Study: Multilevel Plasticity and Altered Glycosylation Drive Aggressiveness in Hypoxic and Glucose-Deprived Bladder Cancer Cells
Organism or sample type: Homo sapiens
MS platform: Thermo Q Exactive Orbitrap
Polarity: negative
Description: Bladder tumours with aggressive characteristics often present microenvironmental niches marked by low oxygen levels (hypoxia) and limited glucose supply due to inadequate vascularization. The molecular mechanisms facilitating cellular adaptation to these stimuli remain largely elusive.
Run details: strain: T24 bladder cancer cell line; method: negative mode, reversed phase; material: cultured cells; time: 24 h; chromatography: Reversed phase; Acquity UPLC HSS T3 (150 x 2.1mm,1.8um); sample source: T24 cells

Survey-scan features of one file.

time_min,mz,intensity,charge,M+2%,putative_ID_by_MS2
10.21,253.218,3.1e6,1,-,
10.30,303.234,1.3e7,1,2,
10.30,681.299,1.1e6,1,-,
10.30,698.289,1.1e6,1,-,
10.32,144.991,1.5e6,-,-,
10.43,329.250,4.0e6,1,-,
10.43,135.894,1.7e6,1,34,
10.43,144.991,1.7e6,-,-,
10.45,134.894,1.6e7,-,-,
10.45,136.891,5.3e6,-,-,
10.45,146.010,5.2e6,-,-,
10.45,279.234,2.6e6,1,-,
10.45,125.928,1.7e6,-,-,
10.45,375.276,1.4e6,1,-,
10.45,161.913,1.3e6,-,-,
10.45,365.248,8.8e5,1,34,
10.45,132.899,7.9e5,-,-,
10.45,172.039,7.1e5,1,30,
10.54,146.010,6.5e6,-,-,
10.54,125.928,1.9e6,-,-,
10.54,132.867,1.4e6,-,-,
10.59,144.991,2.1e6,-,-,
10.63,132.867,1.7e6,-,-,
10.68,578.350,5.0e6,1,5,
10.68,551.331,1.5e6,1,34,
10.68,139.006,8.1e5,-,-,
10.79,296.982,9.1e5,1,-,
10.83,604.366,4.1e6,1,6,
10.83,577.347,1.3e6,-,-,
10.85,239.060,1.1e6,-,-,
10.88,265.149,1.1e7,1,4,
10.92,297.154,1.2e6,1,4,
10.99,245.985,3.5e6,1,1,
10.99,161.913,2.4e6,-,-,
11.01,116.928,5.2e6,-,-,
11.01,887.519,2.9e6,1,43,
11.01,914.538,9.1e5,1,15,
11.03,255.234,6.5e6,1,-,
11.03,136.891,4.8e6,-,-,
11.03,199.058,1.7e6,1,-,
11.03,135.894,1.6e6,-,-,
11.03,142.923,7.3e5,-,-,
11.05,146.010,1.5e7,-,-,
11.10,112.985,1.5e7,-,-,
11.10,144.991,3.0e6,-,-,
11.14,139.006,1.5e6,-,-,
11.18,281.249,7.1e6,1,2,
11.32,139.006,2.0e6,-,-,
11.34,146.010,2.0e7,-,-,
11.34,118.004,3.7e6,-,-,
11.34,144.991,3.6e6,-,-,
11.38,130.991,2.1e6,-,-,
11.38,82.953,1.0e6,-,-,
11.40,139.006,2.6e6,-,-,
11.40,126.928,8.7e5,-,-,
11.49,146.010,3.0e7,-,-,
11.49,144.991,3.7e6,-,-,
11.53,126.928,1.1e6,-,-,
11.56,147.013,2.0e6,-,-,
11.58,105.959,2.1e6,-,-,
11.58,135.970,2.0e6,-,-,
11.58,393.279,1.7e6,1,31,
11.58,185.021,1.6e6,1,-,
11.58,403.308,1.0e6,1,-,
11.60,178.880,2.3e6,1,44,
11.62,146.010,5.6e7,1,1,
11.62,118.004,8.8e6,1,-,
11.62,144.991,4.6e6,1,-,
11.62,139.006,3.4e6,1,5,
11.62,93.008,1.3e6,1,11,
11.62,137.010,9.0e5,-,-,
11.62,185.982,8.1e5,-,-,
11.64,118.015,2.0e7,1,-,
11.64,248.974,1.9e7,1,-,
11.64,141.923,1.7e7,1,3,
11.64,125.928,1.1e7,1,3,
11.64,94.004,4.0e6,1,-,
11.64,109.999,3.5e6,1,-,
11.64,162.005,3.2e6,1,-,
11.64,153.992,2.5e6,1,-,
11.64,109.003,2.5e6,-,-,
11.64,121.999,2.4e6,1,-,
11.64,99.925,2.1e6,-,-,
11.64,142.923,2.1e6,1,-,
11.64,149.994,1.3e6,1,5,
11.64,126.928,1.3e6,1,-,
11.64,157.918,1.2e6,-,-,
11.64,147.007,1.1e6,1,-,
11.64,90.009,7.3e5,-,-,
11.66,309.175,3.6e6,1,-,
11.66,156.963,1.6e6,-,-,
11.66,109.933,9.2e5,-,-,
11.66,169.015,8.7e5,1,6,
11.66,139.929,8.7e5,-,-,
11.66,286.977,8.2e5,1,-,
11.66,170.022,7.6e5,1,-,
11.75,311.170,5.0e6,1,4,C17H27O3S-
11.75,116.928,4.8e6,-,-,
11.82,144.991,4.3e6,-,-,
11.84,136.891,3.5e6,-,-,
